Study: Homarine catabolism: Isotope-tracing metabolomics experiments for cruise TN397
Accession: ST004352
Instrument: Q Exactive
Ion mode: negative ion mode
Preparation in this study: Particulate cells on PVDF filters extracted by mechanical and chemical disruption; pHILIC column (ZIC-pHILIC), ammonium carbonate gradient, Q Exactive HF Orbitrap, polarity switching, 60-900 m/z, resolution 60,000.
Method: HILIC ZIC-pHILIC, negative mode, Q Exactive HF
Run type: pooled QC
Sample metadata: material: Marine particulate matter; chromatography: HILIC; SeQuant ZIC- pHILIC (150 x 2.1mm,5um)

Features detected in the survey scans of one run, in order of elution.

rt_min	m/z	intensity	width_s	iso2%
18.55	114.0550	5.9e4	32	-
18.55	124.0587	5.7e4	31	-
18.55	211.9120	5.6e4	6	-
18.55	182.0565	5.1e4	21	-
18.55	149.9618	5.0e4	14	-
18.58	91.0389	6.2e4	41	-
18.59	129.0911	1.2e5	254	-
18.59	61.0269	1.0e5	12	-
18.62	115.0754	2.9e5	88	-
18.62	222.9297	4.8e4	16	-
18.67	214.0803	9.0e4	14	-
18.67	122.0713	7.2e4	13	-
18.68	114.0186	1.9e5	93	-
18.68	194.9055	6.7e4	16	-
18.68	168.0771	5.0e4	19	-
18.70	115.0058	7.5e4	56	-
18.70	185.0462	5.0e4	21	-
18.73	78.9579	1.5e5	12	-
18.75	255.0999	5.2e4	14	-
18.76	158.9246	4.0e5	12	-
18.78	146.9201	5.1e4	6	-
18.79	155.0454	6.0e4	10	-
18.79	213.0885	5.4e4	6	-
18.79	172.0509	5.1e4	14	-
18.81	138.9313	1.5e5	8	-
18.81	260.8614	5.2e4	7	-
18.84	120.0556	6.5e5	14	-
18.85	141.0296	6.0e4	121	-
18.85	207.0882	5.1e4	19	-
18.87	66.0166	6.9e4	6	-
18.87	112.0029	5.9e4	43	-
18.89	61.0013	2.7e5	6	-
18.89	61.0430	5.6e4	23	-
18.92	283.2644	5.9e4	66	-
18.92	168.0408	4.9e4	19	-
18.93	132.9833	5.3e5	109	-
19.01	213.0886	6.1e4	10	-
19.01	109.0032	5.0e4	12	-
19.02	98.9657	6.3e5	21	-
19.02	117.0194	1.1e5	15	-
19.02	132.0386	6.1e4	53	-
19.02	135.0383	6.1e4	45	-
19.02	118.0036	5.8e4	34	-
19.04	112.0505	5.5e4	12	-
19.04	119.0434	5.2e4	21	-
19.06	100.0392	1.3e5	24	-
19.06	241.0843	5.0e4	4	-
19.07	61.0091	7.1e4	22	-
19.07	188.9539	5.2e4	10	-
19.09	145.0973	5.3e4	12	-
19.09	180.0409	5.1e4	10	-
19.10	61.0363	1.3e5	14	-
19.10	99.0076	5.0e4	53	-
19.12	68.0242	6.3e4	38	-
19.15	98.9657	6.3e5	59	-
19.16	110.0368	5.2e4	20	-
19.18	164.0651	6.2e4	10	-
19.18	83.0320	5.8e4	8	-
19.18	205.1595	5.0e4	54	-
19.19	134.9809	1.9e5	192	-
19.19	61.0270	9.9e4	16	-
19.19	103.0290	5.9e4	35	-
19.19	182.0565	4.8e4	22	-
19.21	151.0616	1.2e5	25	-
19.21	112.0505	6.3e4	26	-
19.21	167.0567	5.7e4	74	-
19.21	119.0478	5.2e4	19	-
19.23	124.0506	4.8e5	22	-
19.23	94.0399	9.1e4	23	-
19.23	225.0891	8.2e4	25	-
19.23	93.0195	8.0e4	19	-
19.23	123.0383	5.5e4	60	-
19.23	168.0772	5.5e4	20	-
19.23	139.0616	4.9e4	8	-
19.23	77.0133	4.9e4	15	-
19.23	139.0139	4.8e4	11	-
19.26	112.9982	1.7e5	126	-
19.26	123.0301	6.5e4	49	-
19.26	92.0130	5.5e4	60	-
19.27	117.0195	1.3e5	12	-
19.27	203.0934	1.0e5	26	-
19.29	116.0243	3.0e5	46	-
19.29	203.0569	5.5e4	44	-
19.29	199.0733	5.5e4	6	-
19.29	190.0617	5.4e4	11	-
19.29	158.0157	4.9e4	7	-
19.30	89.0133	2.4e5	29	-
19.30	214.0804	1.2e5	5	-
19.30	157.0112	1.0e5	23	-
19.30	176.0822	7.4e4	22	-
19.30	237.0892	6.4e4	17	-
19.30	168.0408	5.3e4	13	-
19.32	100.0393	1.4e5	22	-
19.32	155.0355	8.0e4	19	-
19.33	61.0165	5.7e5	6	-
19.33	61.0175	5.0e5	6	-
19.33	61.0271	8.9e4	25	-
19.35	156.0407	6.0e4	13	-
19.35	255.1001	5.1e4	17	-
19.36	137.9396	1.3e5	84	-
19.36	220.0837	5.6e4	5	-
19.38	61.0011	4.8e5	6	-
19.38	213.0883	5.3e4	11	-
19.38	272.9243	5.1e4	19	-
19.38	131.0434	4.9e4	9	-
19.39	61.0359	1.2e5	13	-
19.39	148.0620	8.4e4	10	-
19.41	107.0240	5.6e5	179	-
19.41	124.0506	5.1e5	11	-
19.41	113.0345	2.2e5	122	-
19.41	104.0243	1.5e5	15	-
19.41	117.0197	1.4e5	6	-
19.41	164.0570	7.1e4	17	-
19.41	91.0389	5.7e4	27	-
19.41	178.0729	5.5e4	41	-
19.41	108.0323	5.0e4	34	-
19.43	243.0999	5.6e4	19	-
19.44	115.0389	1.5e5	27	-
19.44	109.9409	7.9e4	24	-
19.44	208.9495	5.9e4	66	-
19.44	84.0443	5.7e4	58	-
19.44	218.0680	5.0e4	21	-
19.46	118.0400	4.9e5	35	-
19.46	115.0057	7.2e4	25	-
19.46	230.1046	6.5e4	40	-
19.46	170.0465	6.2e4	18	-
19.46	168.0407	5.6e4	8	-
19.46	219.0883	5.2e4	6	-
19.46	244.0841	5.0e4	6	-
19.47	164.0651	6.4e4	25	-
19.47	217.0728	5.5e4	15	-
19.49	135.9441	3.2e5	87	-
19.49	146.0463	5.2e4	12	-
19.50	180.0409	5.0e4	18	-
19.52	144.0195	5.5e4	27	-
19.53	119.0433	5.0e4	19	-
19.58	214.0805	9.1e4	53	-
19.60	124.0506	4.6e5	7	-
19.60	66.0166	7.2e4	31	-
19.60	127.0139	6.0e4	42	-
19.61	139.0615	5.5e4	24	-
19.61	93.0002	5.0e4	8	-
19.61	207.9528	5.0e4	11	-
19.64	68.0242	5.6e4	14	-
19.64	126.0186	5.5e4	16	-
19.64	114.0550	4.9e4	11	-
19.66	61.0270	9.8e4	29	-
19.66	229.0843	5.8e4	21	-
19.66	220.0837	5.6e4	37	-
19.66	118.0036	4.8e4	9	-
19.67	213.0891	6.0e4	17	-
19.67	123.0665	5.2e4	6	-
19.69	61.0012	3.7e5	12	-
19.72	156.9423	6.5e4	30	-
19.73	153.0297	6.7e4	124	-
19.73	136.0143	6.6e4	12	-
19.81	124.0506	5.7e5	36	-
19.81	158.0464	1.1e5	33	-
19.81	168.0407	6.2e4	33	-
19.81	66.0165	5.4e4	6	-
19.83	140.0455	2.0e5	9	-
19.83	98.0348	1.8e5	6	-
19.83	117.0196	1.5e5	10	-
19.83	172.0702	5.8e4	24	-
19.83	135.0383	5.5e4	45	-
19.83	132.0387	5.1e4	44	-
19.83	131.0816	4.9e4	19	-
19.83	153.0662	4.9e4	8	-
19.84	97.0396	5.1e5	175	-
19.84	99.0189	4.1e5	156	-
19.84	116.0243	2.8e5	14	-
19.84	61.0093	6.6e4	10	-
19.84	109.0032	5.7e4	31	-
19.84	168.0772	5.7e4	17	-
19.86	86.0236	6.2e5	192	-
19.86	180.0772	8.1e4	39	-
19.86	121.0590	7.2e4	14	-
19.86	146.0462	6.0e4	34	-
19.86	237.0890	5.4e4	8	-
19.86	178.0727	5.3e4	18	-
19.90	117.0197	1.0e5	6	-
19.90	207.0883	6.9e4	36	-
19.90	218.0680	5.6e4	20	-
19.90	108.0322	5.0e4	38	-
19.90	217.0727	5.0e4	16	-
19.92	228.0697	5.8e4	66	-
19.94	61.0175	4.0e5	9	-
19.94	173.1037	2.2e5	23	-
19.94	165.0409	6.4e4	22	-
19.94	230.1046	5.7e4	38	-
19.94	170.0465	5.2e4	11	-
19.98	132.9833	4.6e5	8	-
19.98	122.0713	7.4e4	21	-
20.00	82.0399	6.6e5	12	-
20.00	96.0080	1.9e5	57	-
20.00	98.9548	7.5e4	6	-
20.00	110.0368	4.8e4	12	-
20.01	121.0509	6.0e5	110	-
20.01	118.0400	4.9e5	20	-
20.01	180.0772	7.7e4	25	-
20.01	139.0615	6.5e4	7	-
20.01	157.0113	6.2e4	46	-
20.03	61.0010	4.3e5	5	-
20.03	102.9876	6.2e4	166	-
20.03	88.9869	6.2e4	68	-
20.04	61.0359	1.1e5	25	-
20.04	241.0844	6.2e4	13	-
20.06	92.0130	6.6e4	24	-
20.06	92.9588	4.9e4	21	-
20.07	82.9598	6.5e4	64	-
20.12	126.0186	5.0e4	16	-
20.14	132.9833	5.4e5	14	-
20.14	99.0188	4.4e5	42	-
20.14	76.9902	3.8e5	111	-
20.14	118.0036	6.1e4	24	-
20.14	164.9387	5.3e4	40	-
20.14	199.0734	5.3e4	59	-
20.14	106.0161	5.1e4	7	-
20.17	219.0884	5.0e4	39	-
20.18	131.0434	5.9e4	29	-
20.20	66.0166	5.0e4	9	-
20.20	185.0462	5.0e4	40	-
20.21	80.0242	7.6e4	14	-
20.21	182.0564	6.0e4	44	-
20.21	68.0242	5.6e4	9	-
20.21	139.0616	5.3e4	15	-
20.23	98.9657	5.4e5	65	-
20.23	208.9495	5.7e4	10	-
20.24	164.0570	5.6e4	22	-
20.26	76.9901	4.0e5	19	-
20.26	61.9981	1.2e5	161	-
20.26	156.0406	5.2e4	39	-
20.28	89.9797	5.4e4	39	-
20.29	110.0353	5.0e5	6	-
20.32	215.0738	1.2e5	6	-
20.32	242.1047	5.1e4	34	-
20.34	124.0505	5.3e5	6	-
20.35	97.0396	5.0e5	7	-
20.35	167.0567	5.2e4	18	-
20.35	208.9495	4.8e4	12	-
20.37	95.0239	6.0e5	4	-
20.37	117.0195	1.5e5	6	-
20.37	61.0085	9.8e4	26	-
20.37	84.0443	8.4e4	18	-
20.37	172.0509	6.7e4	86	-
20.37	137.0710	5.5e4	16	-
20.37	171.1384	5.4e4	78	-
20.37	170.0465	5.3e4	27	-
20.38	61.0270	1.0e5	40	-
20.38	126.0186	5.0e4	16	-
20.38	178.0727	5.0e4	14	-
20.40	61.0075	8.1e4	24	-
20.40	214.0794	6.6e4	80	-
20.46	61.0175	4.6e5	7	-
20.46	78.9177	1.4e5	14	-
20.46	207.9528	5.4e4	14	-
20.49	147.0667	3.6e5	143	-
20.49	158.0715	8.7e4	8	-
20.49	132.0386	5.6e4	17	-
20.49	203.0570	5.5e4	55	-
20.49	227.0573	5.4e4	5	-
20.49	144.0193	5.2e4	5	-
20.49	124.0142	5.0e4	5	-
20.51	98.9547	1.1e5	11	-
20.51	136.9390	9.5e4	11	-
20.51	185.0826	9.1e4	68	-
20.51	116.0342	7.8e4	17	-
20.51	88.0393	6.9e4	19	-
20.51	109.0032	6.7e4	26	-
20.51	61.0368	6.4e4	15	-
20.51	219.0884	5.0e4	6	-
20.52	69.0163	6.0e4	40	-
20.52	96.0317	5.0e4	6	-
20.54	61.0359	1.0e5	17	-
20.55	156.0407	6.8e4	11	-
20.55	255.1000	6.4e4	29	-
20.55	217.0726	6.1e4	20	-
20.55	114.0550	6.1e4	52	-
20.55	206.0680	5.5e4	33	-
20.57	117.0196	1.4e5	17	-
20.57	156.9423	6.5e4	76	-
20.57	205.1594	5.7e4	19	-
20.57	283.2644	5.5e4	57	-
20.57	243.0999	5.3e4	32	-
20.57	108.0322	5.2e4	25	-
20.57	174.9405	4.8e4	16	-
20.58	83.0320	5.5e4	62	-
20.58	226.0734	5.4e4	18	-
20.60	107.0369	9.7e4	6	-
20.62	132.9833	5.6e5	39	-
20.62	61.0088	1.0e5	15	-
20.62	230.1046	7.4e4	13	-
20.62	190.0616	7.3e4	16	-
20.62	93.0195	4.9e4	63	-
20.63	61.1154	2.7e5	50	-
20.63	164.9387	5.8e4	35	-
20.65	61.0038	6.7e4	7	-
20.66	61.0014	2.7e5	5	-
20.68	97.0396	6.1e5	46	-
20.68	137.0459	1.4e5	35	-
20.68	82.0480	6.3e4	14	-
20.69	87.0076	2.6e5	217	-
20.69	165.0774	1.3e5	39	-
20.69	146.0463	6.6e4	24	-
20.69	164.0570	5.0e4	31	-
20.71	86.0236	6.6e5	52	-
20.71	115.0502	9.3e4	31	-
20.72	117.0196	1.3e5	7	-
20.72	204.0886	7.8e4	37	-
20.72	168.0771	7.4e4	54	-
20.72	122.0237	6.7e4	17	-
20.72	118.0036	6.2e4	34	-
20.72	83.0320	5.4e4	6	-
20.72	132.0297	5.3e4	16	-
20.72	119.0478	5.2e4	24	-
20.72	211.0734	4.9e4	13	-
20.74	134.0714	1.6e5	72	-
20.80	61.0174	6.4e5	6	-
20.80	187.0733	5.7e4	8	-
20.82	61.0085	8.3e4	6	-
20.82	119.0434	4.8e4	19	-
20.85	95.0239	6.5e5	12	-
20.85	124.0505	5.1e5	5	-
20.85	99.0188	4.3e5	13	-
20.85	154.0613	1.1e5	46	-
20.85	194.0565	5.4e4	5	-
20.85	181.0725	5.1e4	31	-
20.85	205.1594	4.9e4	13	-
20.86	117.0196	1.3e5	11	-
20.88	93.0002	5.0e4	17	-
20.89	214.0811	8.5e4	19	-
20.89	230.1046	7.7e4	29	-
20.89	136.0142	7.3e4	44	-
20.89	178.0727	6.6e4	45	-
20.89	213.0885	6.6e4	7	-
20.89	89.9797	5.9e4	20	-
20.92	240.0890	5.1e4	29	-
20.92	226.0734	5.0e4	7	-
20.94	232.0839	6.7e4	72	-
20.94	110.0368	5.0e4	14	-
20.95	124.0505	5.1e5	6	-
20.95	152.0457	2.2e5	80	-
20.95	153.0660	5.7e4	48	-
20.97	132.9833	5.7e5	42	-
20.97	117.0447	8.7e4	34	-
20.97	157.0113	7.8e4	65	-
20.97	217.0727	7.0e4	44	-
20.99	131.0434	5.7e4	31	-
21.00	172.0702	5.0e4	21	-
21.02	124.0505	5.0e5	4	-
21.02	99.0188	4.2e5	19	-
21.02	61.0360	1.0e5	23	-
21.02	127.0139	6.8e4	28	-
21.02	208.9495	5.8e4	35	-
21.02	68.0242	4.9e4	6	-
21.03	144.0558	2.6e5	68	-
21.03	61.0268	1.0e5	12	-
21.03	61.0364	9.9e4	23	-
21.03	190.0616	6.8e4	20	-
21.03	118.0036	6.7e4	19	-
21.06	124.0505	4.6e5	8	-
21.06	117.0195	1.3e5	6	-
21.06	199.0734	6.3e4	26	-
21.06	149.0824	5.8e4	19	-
21.06	188.0936	5.5e4	11	-
21.08	82.0399	6.3e5	6	-
21.08	61.0165	6.2e5	5	-
21.08	207.0883	5.6e4	39	-
21.09	229.0842	5.5e4	45	-
21.09	122.0237	4.9e4	13	-
21.11	61.0033	1.0e5	11	-
21.12	109.0032	4.9e4	35	-
21.16	66.0166	8.6e4	35	-
21.16	164.0651	8.5e4	64	-
21.16	167.0568	6.5e4	60	-
21.16	189.0412	5.4e4	11	-
21.16	126.0663	5.0e4	20	-
21.17	90.0086	6.6e5	80	-
21.19	95.0239	6.5e5	7	-
21.19	130.0400	6.3e5	49	-
21.19	119.0240	3.1e5	44	-
21.19	189.0777	3.0e5	69	-
21.19	117.0196	1.5e5	11	-
21.19	115.0291	1.1e5	29	-
21.19	176.0459	1.1e5	57	-
21.19	183.0670	1.0e5	14	-
21.19	93.0447	8.8e4	19	-
21.19	99.0076	6.3e4	48	-
21.19	218.0680	6.1e4	35	-
21.19	108.0322	6.1e4	7	-
21.19	228.0697	5.0e4	32	-
21.19	241.0845	4.8e4	7	-
21.20	61.0174	4.3e5	7	-
21.20	169.0512	8.7e4	22	-
21.20	132.0386	6.2e4	34	-
21.20	219.0884	6.0e4	49	-
21.20	144.0194	5.5e4	5	-
21.20	211.0733	5.5e4	14	-
21.20	213.0881	5.0e4	15	-
21.20	103.0290	4.8e4	6	-
